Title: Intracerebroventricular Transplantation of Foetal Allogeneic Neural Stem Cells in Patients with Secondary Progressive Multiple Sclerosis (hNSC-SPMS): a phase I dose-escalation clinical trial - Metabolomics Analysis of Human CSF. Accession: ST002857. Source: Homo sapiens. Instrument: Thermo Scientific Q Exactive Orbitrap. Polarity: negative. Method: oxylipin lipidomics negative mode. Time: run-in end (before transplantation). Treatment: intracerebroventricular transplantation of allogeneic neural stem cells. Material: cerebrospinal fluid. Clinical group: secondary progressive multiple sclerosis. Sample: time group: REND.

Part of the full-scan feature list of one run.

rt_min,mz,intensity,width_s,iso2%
2.26,339.956,1.5e5,2,-
2.26,243.036,1.2e5,2,-
2.26,279.013,1.0e5,2,-
2.26,343.962,1.0e5,2,-
2.26,340.965,7.4e4,2,-
2.26,311.003,7.2e4,2,-
2.26,331.924,6.5e4,2,-
2.26,296.959,6.1e4,2,-
2.26,145.086,6.1e4,87,-
2.26,309.014,4.9e4,3,-
2.26,257.103,4.9e4,18,-
2.26,209.079,4.7e4,13,-
2.26,285.003,4.2e4,2,-
2.26,168.102,4.0e4,147,-
2.26,365.904,3.9e4,3,-
2.26,297.956,3.7e4,2,-
2.26,507.959,3.7e4,1,-
2.26,333.933,3.5e4,2,-
2.26,323.962,3.5e4,1,-
2.26,331.071,3.2e4,1,-
2.26,331.009,3.2e4,2,-
2.26,278.015,3.1e4,2,-
2.26,283.087,3.0e4,2,-
2.26,342.964,2.9e4,1,-
2.26,324.992,2.9e4,2,-
2.26,367.901,2.7e4,2,-
2.26,125.096,2.7e4,14,-
2.26,335.961,2.4e4,4,-
2.26,104.953,2.3e4,64,-
2.26,194.049,2.2e4,80,-
2.26,283.119,2.1e4,24,-
2.26,315.059,2.0e4,25,-
2.26,203.128,1.9e4,3,-
2.26,285.942,1.8e4,22,-
2.27,213.032,4.4e4,3,-
2.27,311.150,2.2e4,16,-
2.27,223.375,6.1e4,3,-
2.27,329.161,2.1e4,21,-
2.27,375.166,1.9e4,2,-
2.28,222.679,5.6e4,4,-
2.28,353.161,1.9e4,2,-
2.29,409.223,2.7e4,2,-
2.30,153.091,3.5e4,15,-
2.30,225.915,2.1e4,60,-
2.31,245.140,3.2e4,13,-
2.31,171.102,2.1e5,24,-
2.31,289.937,1.9e5,72,-
2.31,239.090,3.2e4,16,-
2.31,286.970,3.0e4,81,-
2.31,333.963,2.2e4,56,-
2.32,363.024,3.3e4,2,-
2.32,151.039,2.2e4,62,-
2.33,297.075,2.4e5,3,39
2.33,118.926,7.0e4,4,-
2.33,364.022,6.7e4,3,-
2.33,150.988,6.7e4,3,-
2.33,405.192,6.4e4,2,-
2.33,406.021,5.9e4,3,-
2.33,329.176,5.4e4,2,-
2.33,259.083,4.7e4,5,-
2.33,361.023,4.7e4,3,-
2.33,506.037,4.6e4,3,-
2.33,351.130,4.4e4,2,-
2.33,261.539,4.3e4,3,-
2.33,341.065,3.6e4,2,-
2.33,303.145,3.3e4,4,-
2.33,323.054,3.2e4,2,-
2.33,385.963,2.8e4,2,-
2.33,243.088,2.7e4,3,-
2.33,305.088,2.5e4,6,-
2.33,329.074,2.4e4,2,-
2.33,395.992,2.3e4,2,-
2.33,487.183,2.0e4,2,-
2.33,432.009,2.0e4,2,-
2.33,301.006,1.2e5,3,-
2.33,260.657,3.5e4,2,-
2.33,282.995,2.6e4,2,-
2.34,300.026,6.7e4,4,-
2.34,235.944,5.9e4,69,-
2.34,301.023,5.7e4,3,-
2.34,302.005,2.4e4,4,-
2.34,353.014,2.4e4,3,-
2.34,313.166,2.2e4,32,-
2.34,283.155,2.1e4,17,-
2.35,207.931,4.3e4,49,-
2.35,551.148,3.7e4,86,-
2.35,180.923,2.3e4,85,-
2.37,257.140,5.5e4,18,-
2.37,249.023,2.4e4,2,-
2.37,407.208,2.0e5,2,-
2.37,331.192,3.6e4,2,-
2.39,179.936,2.0e4,69,-
2.39,305.115,2.4e4,2,-
2.40,411.158,2.1e5,5,31
2.40,572.112,2.9e4,90,-
2.41,428.093,2.3e4,5,-
2.41,465.213,2.3e4,4,-
2.41,166.086,3.2e4,131,-
2.41,303.181,2.6e4,2,-
2.41,200.880,2.1e4,71,-
2.41,671.100,1.8e4,3,-
2.42,499.090,8.1e4,84,-
2.42,240.064,5.2e4,144,-
2.42,367.901,4.7e4,3,-
2.42,227.129,4.7e4,48,-
2.42,206.972,3.1e4,70,-
2.42,431.123,2.9e4,77,-
2.42,239.903,2.8e4,69,-
2.43,535.997,2.4e5,1,29
2.43,226.006,1.6e5,3,-
2.43,242.038,1.6e5,2,-
2.43,291.016,1.4e5,2,-
2.43,227.004,1.2e5,3,-
2.43,243.036,1.1e5,2,-
2.43,277.016,1.1e5,2,-
2.43,357.008,9.0e4,3,-
2.43,343.962,8.9e4,3,-
2.43,375.933,8.1e4,3,-
2.43,365.904,7.3e4,3,-
2.43,331.009,7.2e4,3,-
2.43,385.962,6.9e4,2,-
2.43,223.375,6.9e4,3,-
2.43,340.964,6.6e4,2,-
2.43,287.045,5.8e4,3,-
2.43,485.978,4.8e4,2,-
2.43,279.013,4.6e4,2,-
2.43,222.684,4.5e4,1,-
2.43,309.014,4.5e4,2,-
2.43,447.064,3.7e4,20,-
2.43,283.086,3.1e4,2,-
2.43,342.965,3.0e4,2,-
2.43,383.982,2.9e4,2,-
2.43,331.071,2.5e4,1,-
2.43,459.999,2.5e4,2,-
2.43,333.933,2.5e4,1,-
2.43,329.927,2.5e4,2,-
2.43,269.034,2.1e4,1,-
2.43,230.913,1.9e4,10,-
2.43,178.993,1.9e4,62,-
2.43,218.982,2.1e5,140,-
2.43,377.930,3.8e4,2,-
2.43,145.930,3.1e4,32,-
2.43,216.966,2.0e4,88,-
2.44,300.026,1.1e5,3,-
2.44,301.023,7.8e4,3,-
2.44,271.228,3.1e4,103,-
2.44,127.039,3.1e4,15,-
2.44,353.013,2.9e4,2,-
2.44,367.014,2.5e4,2,-
2.44,497.093,1.4e5,90,-
2.44,185.118,1.2e5,86,-
2.44,222.679,5.6e4,2,-
2.44,465.110,4.3e4,98,-
2.44,511.117,2.8e4,128,-
2.45,270.079,1.7e5,2,-
2.45,230.956,1.9e4,57,-
2.46,216.124,3.3e4,146,-
2.46,327.974,3.2e4,4,-
2.46,316.075,2.9e4,119,-
2.46,289.166,2.4e4,4,-
2.46,403.197,2.1e4,4,-
2.46,201.113,1.4e5,9,-
2.46,223.094,2.6e4,6,-
2.48,282.995,2.0e4,8,-
2.49,301.006,1.2e5,3,-
2.49,583.257,4.6e4,2,-
2.49,187.941,2.2e4,125,-
2.50,227.090,5.3e4,3,-
2.50,156.998,3.1e4,101,-
2.50,375.025,2.6e4,5,-
2.51,228.160,2.6e5,2,-
2.51,159.102,1.5e5,4,-
2.51,239.129,2.2e4,18,-
2.51,187.133,6.0e4,27,-
2.52,125.872,2.0e4,25,-
2.52,164.930,1.9e4,61,-
2.53,300.026,1.0e5,3,-
2.53,301.023,7.7e4,3,-
2.53,253.955,3.7e4,65,-
2.53,226.997,3.3e4,71,-
2.53,367.014,2.8e4,2,-
2.53,118.926,5.5e4,2,-
2.53,257.176,3.1e4,116,-
2.53,353.014,2.1e4,2,-
2.53,335.917,1.9e4,64,-
2.54,263.009,2.0e4,79,-
2.57,409.223,3.4e4,2,-
2.58,237.044,2.7e4,4,-
2.59,417.213,4.0e4,5,-
2.59,210.950,2.1e4,65,-
2.59,239.949,1.9e4,67,-
2.60,411.239,8.1e4,3,-
2.60,234.911,1.9e4,53,-
2.61,152.034,2.0e4,25,-
2.62,487.255,5.7e4,4,-
2.62,339.920,2.4e4,70,-
2.62,181.897,2.0e4,59,-
2.63,226.966,1.8e4,50,-
2.64,367.159,7.4e4,2,-
2.64,271.155,5.1e4,8,-
